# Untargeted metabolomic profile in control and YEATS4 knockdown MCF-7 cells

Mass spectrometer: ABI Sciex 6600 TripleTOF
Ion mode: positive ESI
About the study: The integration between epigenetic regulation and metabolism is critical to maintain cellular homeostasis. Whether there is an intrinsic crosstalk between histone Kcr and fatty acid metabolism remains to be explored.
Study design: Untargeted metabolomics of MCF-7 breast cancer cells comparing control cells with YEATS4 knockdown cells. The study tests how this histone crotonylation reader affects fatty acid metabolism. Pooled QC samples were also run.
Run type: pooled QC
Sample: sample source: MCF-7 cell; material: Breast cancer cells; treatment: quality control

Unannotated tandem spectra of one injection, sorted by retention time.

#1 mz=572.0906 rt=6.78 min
mz	Int.
62.917	3
69.031	3
96.047	6
97.030	32
115.032	3
126.058	15
136.067	3
137.059	3
138.060	100
139.122	3
168.070	34
176.995	3
184.059	3
200.938	6
201.132	3
208.834	3
216.999	3
235.005	3
237.127	3
249.057	9
253.873	3
274.978	3
292.994	3
296.972	3
301.374	3
307.051	3
329.010	3
344.987	3
347.031	6
356.207	3
363.916	3
405.007	3
409.278	3
428.191	3
444.030	3
452.919	3

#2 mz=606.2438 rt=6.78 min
mz	Int.
50.967	20
97.077	20
126.060	20
138.060	100
139.069	40
159.971	20
163.015	20
168.072	20
169.076	20
177.116	20
204.096	20
366.285	20
402.863	20
403.190	40
445.230	17
446.797	17
448.233	17
448.423	17
449.725	17
449.987	17
454.146	17
454.874	17
461.073	17
462.127	17
462.523	17
463.164	17
465.007	17
467.432	17
468.955	17
469.117	17
471.857	17
473.064	17
531.675	20
545.908	20
548.857	20
599.699	20

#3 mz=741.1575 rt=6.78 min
mz	Int.
81.110	2
96.044	4
97.031	4
126.063	4
136.179	2
138.058	20
144.070	2
168.076	7
186.077	17
204.092	100
205.099	2
292.982	2
306.990	2
312.175	2
345.363	2
364.785	2
405.030	13
474.560	2
494.975	2
507.852	2
509.224	2
509.919	2
518.846	2
519.724	2
520.894	2
530.623	2
538.055	2
539.279	2
546.870	2
548.241	2
548.600	2
550.689	2
584.692	2
605.440	2
608.133	4
723.347	2

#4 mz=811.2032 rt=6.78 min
mz	Int.
97.031	1
126.060	1
138.061	4
144.068	3
168.072	4
186.081	8
204.094	100
405.021	4
406.026	2
407.032	4
407.179	5
608.109	2

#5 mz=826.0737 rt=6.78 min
mz	Int.
97.031	11
204.092	8
227.082	1
274.978	3
292.989	4
307.044	4
325.058	2
405.027	77
422.062	1
484.995	23
501.043	6
697.026	2
711.062	2
809.039	100

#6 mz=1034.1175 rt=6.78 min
mz	Int.
77.079	1
97.030	2
227.075	1
244.127	1
274.983	1
292.994	2
307.049	2
401.837	1
405.027	20
406.301	1
421.990	1
425.702	1
427.017	25
427.999	1
442.382	1
485.011	5
501.068	3
506.965	1
628.136	1
630.099	28
631.087	1
678.971	1
697.038	1
710.197	1
711.025	2
719.025	1
791.657	1
809.043	26
826.445	2
831.029	100
832.042	1
835.276	1
836.938	1
1034.116	6

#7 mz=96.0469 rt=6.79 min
mz	Int.
40.026	21
41.042	100
42.037	25
44.014	50
51.026	75
52.019	21
54.010	21
56.894	21
57.034	21
60.896	21
65.086	21
66.035	25
67.043	25
68.052	50
68.898	21
69.035	50
71.923	21
73.976	21
75.950	21
76.110	21
78.035	100
79.017	21
79.881	21
90.868	21
91.961	21
92.093	21
96.048	75

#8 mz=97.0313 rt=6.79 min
mz	Int.
41.042	43
42.035	100
43.042	50
44.968	43
49.907	43
50.059	43
51.023	100
51.949	43
53.001	43
54.943	43
56.031	43
60.928	43
62.972	43
64.038	43
65.052	43
66.024	43
68.014	43
69.053	50
69.974	43
74.899	43
78.073	43
79.020	50
80.019	50
81.982	43
83.041	43
92.027	43
97.030	100

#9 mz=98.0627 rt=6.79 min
mz	Int.
40.019	60
41.040	20
42.034	100
43.018	20
44.014	40
45.075	17
48.047	20
48.927	17
49.927	17
51.020	17
52.904	20
53.045	40
54.035	80
54.967	17
56.050	20
57.047	20
59.062	17
65.052	17
68.027	20
69.051	17
70.053	20
71.049	17
74.046	17
74.979	17
79.894	17
81.047	60
83.035	17
85.943	17
86.940	17
89.110	17
91.878	17
98.061	17

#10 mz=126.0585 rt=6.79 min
mz	Int.
41.042	5
41.918	5
42.034	11
43.019	16
44.010	5
53.039	22
54.013	5
55.017	16
56.054	11
61.909	5
63.080	5
64.011	5
66.038	5
67.042	5
68.052	11
69.031	5
70.068	11
71.030	5
77.009	5
78.036	11
80.051	11
81.036	11
82.094	5
84.048	11
85.967	5
90.120	5
90.862	5
94.858	5
96.047	100
96.876	5
97.054	11
98.060	11
99.869	5
102.876	5
109.032	5
124.117	5

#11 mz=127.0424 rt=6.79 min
mz	Int.
40.037	29
41.041	33
43.018	33
44.013	29
46.915	29
49.030	29
51.071	29
53.040	67
54.069	29
55.038	33
57.049	29
58.062	29
61.008	29
62.932	29
63.055	29
63.941	29
68.050	29
69.038	29
70.041	33
71.055	29
72.999	29
74.926	29
78.001	33
79.052	29
81.035	100
85.050	33
87.025	29
92.017	29
93.901	29
97.052	67
99.046	29
100.021	29
102.961	29
105.041	29
109.042	33
116.002	33

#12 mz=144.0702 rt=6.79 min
mz	Int.
41.039	48
42.037	10
43.019	38
44.052	29
45.036	19
46.030	19
53.041	48
54.000	10
55.018	68
56.050	19
57.034	19
59.064	10
65.041	10
68.051	38
69.035	100
70.066	38
71.053	29
72.048	55
78.037	10
80.050	29
81.036	62
82.028	29
83.016	48
84.050	19
86.057	10
96.047	29
97.029	38
98.021	29
98.912	8
99.049	38
100.036	10
109.035	10
113.049	19
114.057	19
119.092	10
144.070	29

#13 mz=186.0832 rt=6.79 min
mz	Int.
41.040	5
42.035	5
43.019	21
44.049	4
53.040	15
54.035	2
55.019	6
56.051	11
60.045	14
61.031	3
68.051	17
69.037	29
70.068	15
71.050	4
72.045	12
73.029	3
80.050	24
81.035	30
82.066	8
83.017	7
84.047	36
86.061	2
96.047	100
97.030	23
98.063	46
99.049	10
100.039	2
101.028	3
108.046	11
109.030	24
114.057	4
124.044	5
126.057	39
127.042	3
138.058	93
144.070	25

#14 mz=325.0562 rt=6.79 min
mz	Int.
41.043	1
53.039	4
55.055	2
56.049	7
57.034	1
60.046	8
61.030	3
65.040	1
68.052	4
69.035	13
70.064	6
71.016	1
72.046	5
78.037	1
80.050	5
81.036	23
82.067	2
83.017	5
84.047	23
86.062	1
96.045	64
97.031	80
98.064	28
99.046	6
100.042	3
101.025	1
108.048	4
109.032	17
113.039	4
114.057	5
116.074	2
126.057	38
127.048	2
138.060	100
144.072	30
179.037	2

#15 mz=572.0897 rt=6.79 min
mz	Int.
69.034	16
96.030	8
97.031	55
113.036	16
126.057	24
138.058	100
150.045	8
168.074	16
179.013	8
202.072	8
244.844	8
274.979	8
278.769	16
307.032	8
326.720	8
332.125	7
334.280	7
344.212	7
352.427	8
353.113	7
363.260	7
379.731	8
405.033	8
406.193	7
407.784	7
411.179	7
414.787	7
415.070	7
416.113	7
418.131	7
420.482	7
422.204	7
422.828	7
424.381	7
439.240	8
479.785	8

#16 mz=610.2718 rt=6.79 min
mz	Int.
60.047	2
96.047	1
97.031	4
98.063	1
109.033	1
126.059	7
127.064	1
138.060	20
139.062	5
140.065	1
144.070	9
145.076	2
146.076	1
168.070	17
169.074	5
170.077	4
186.083	27
187.087	8
188.086	7
204.093	100
205.096	22
206.097	25
222.109	1
355.078	3
407.188	3
592.190	1

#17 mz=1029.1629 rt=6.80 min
mz	Int.
138.060	5
139.062	2
140.060	1
144.075	1
168.069	3
186.080	12
187.085	2
188.096	1
204.093	80
205.096	3
206.097	3
405.024	4
407.202	1
484.992	1
608.106	44
609.122	1
711.052	1
806.520	1
809.044	100
1012.135	20

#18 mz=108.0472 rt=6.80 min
mz	Int.
41.052	17
42.043	17
44.908	17
47.020	17
48.930	17
51.024	40
53.039	100
54.034	20
54.929	17
55.994	17
57.003	17
57.974	17
58.964	17
59.085	17
60.991	17
63.061	17
64.934	17
65.042	20
66.885	17
67.911	17
69.067	17
70.076	17
71.021	17
71.997	17
74.005	17
74.927	17
75.103	17
78.035	100
78.985	17
80.051	80
81.050	80
81.874	17
81.980	17
84.032	20
86.117	17
108.048	20

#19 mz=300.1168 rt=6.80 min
mz	Int.
45.035	67
83.089	33
84.048	67
86.061	33
89.066	67
92.001	33
97.102	67
98.061	67
108.049	33
111.065	33
112.080	33
113.072	33
114.059	33
124.045	33
125.926	33
126.059	100
133.019	33
136.071	67
136.176	33
138.060	100
140.095	33
144.041	33
150.079	33
152.068	33
157.050	33
157.991	33
162.058	33
167.119	33
179.112	33
180.077	33
185.080	33
187.975	33
195.120	33
203.160	67
205.126	33
208.026	33

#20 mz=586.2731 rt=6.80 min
mz	Int.
118.958	25
126.060	25
144.906	25
147.909	25
172.874	25
180.856	25
204.054	25
212.049	25
233.169	25
241.965	25
243.996	25
275.916	25
277.312	25
278.063	25
279.056	25
280.139	25
282.990	25
291.174	25
298.180	25
313.859	25
398.832	25
402.917	25
404.210	25
410.168	25
413.154	25
414.174	50
414.698	25
432.199	25
448.064	25
449.391	25
461.502	25
465.447	25
473.367	25
475.479	25
568.301	50
586.274	100

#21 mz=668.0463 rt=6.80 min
mz	Int.
181.965	18
186.085	18
191.994	18
193.866	18
196.919	18
204.091	35
213.133	18
222.799	18
224.081	18
231.158	18
238.875	18
250.059	18
262.878	18
268.331	18
277.167	18
303.714	18
308.030	18
314.666	18
333.674	18
334.918	18
335.170	18
340.151	18
344.004	35
344.836	18
345.744	18
350.919	35
352.208	18
352.939	35
362.987	18
372.367	18
380.860	18
384.346	18
446.958	35
464.956	100
650.343	35
668.049	88

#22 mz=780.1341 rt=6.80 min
mz	Int.
49.072	1
56.060	1
126.055	4
138.060	4
144.067	4
147.076	3
165.114	1
168.069	6
175.855	1
186.081	21
196.089	1
204.095	100
207.951	1
245.889	1
271.119	1
274.972	1
307.056	3
325.051	1
325.335	3
327.946	1
349.904	1
367.998	1
376.111	16
399.250	1
405.030	6
416.761	1
434.302	1
435.384	1
442.976	3
500.594	3
528.091	1
533.960	3
608.099	4
646.075	5
647.057	4
668.049	3

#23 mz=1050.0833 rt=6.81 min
mz	Int.
50.896	2
150.021	3
186.081	2
192.785	2
200.759	2
204.103	3
269.186	2
269.864	2
318.371	2
327.982	2
348.085	3
402.043	2
405.961	2
412.346	2
442.982	15
445.678	2
483.947	2
495.698	2
496.499	2
497.956	3
501.431	2
599.084	3
603.281	2
605.855	2
609.930	2
616.389	2
620.916	2
646.071	7
715.236	2
716.963	3
792.631	2
794.064	2
815.481	2
846.995	100
849.651	3
895.887	3

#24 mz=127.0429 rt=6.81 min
mz	Int.
41.041	67
43.034	67
43.999	29
48.007	29
49.920	29
53.042	67
55.022	29
58.067	29
64.093	29
65.937	29
67.958	67
69.975	29
72.055	29
72.947	29
78.989	29
81.034	100
84.048	29
85.076	29
90.006	29
95.059	29
96.047	29
99.970	29
102.014	29
103.063	29
104.995	29
105.939	29
109.030	67
113.924	29
114.951	29
118.882	29

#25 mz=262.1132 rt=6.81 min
mz	Int.
43.019	9
44.048	5
70.030	9
74.023	9
76.042	9
81.031	5
84.046	100
86.096	19
87.042	9
88.040	5
90.057	9
98.985	5
101.079	5
102.065	5
104.072	5
107.021	5
115.041	5
116.035	9
127.039	5
129.071	5
130.052	69
133.068	19
134.036	5
136.044	9
141.072	9
142.040	5
144.070	5
147.080	14
152.076	9
166.966	9
170.031	5
173.998	5
182.045	9
184.969	32
217.089	9
244.048	5

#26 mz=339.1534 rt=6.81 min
mz	Int.
41.998	9
60.041	9
84.045	18
96.019	9
97.027	9
98.066	18
101.081	9
108.070	9
109.030	18
110.042	9
126.059	36
127.040	9
134.032	9
136.069	100
138.062	18
144.072	27
148.017	9
153.071	9
154.090	9
155.082	18
168.078	9
181.068	36
182.079	9
183.014	9
186.082	18
187.053	9
204.075	9
205.130	9
224.049	8
227.044	9
245.123	9
254.284	9
256.100	9
262.154	18
322.078	9
329.233	18

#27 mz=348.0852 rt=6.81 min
mz	Int.
97.031	4
136.067	100

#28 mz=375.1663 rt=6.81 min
mz	Int.
97.031	4
119.040	2
136.066	100

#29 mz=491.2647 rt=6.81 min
mz	Int.
70.066	9
74.062	9
102.058	18
126.055	9
129.106	18
133.068	9
153.099	9
159.079	9
170.029	9
182.096	18
186.128	9
187.072	9
200.091	9
204.137	18
206.972	9
227.105	9
231.295	9
247.057	9
261.167	18
270.125	9
273.819	9
279.895	9
288.132	9
327.684	8
328.163	8
338.130	9
362.211	27
386.111	9
393.208	9
418.180	9
437.189	9
455.211	9
456.171	9
473.263	9
474.193	9
491.265	100

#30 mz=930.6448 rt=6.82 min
mz	Int.
60.047	1
96.048	1
98.064	1
126.059	3
138.060	8
144.069	9
168.071	5
186.084	52
204.095	100
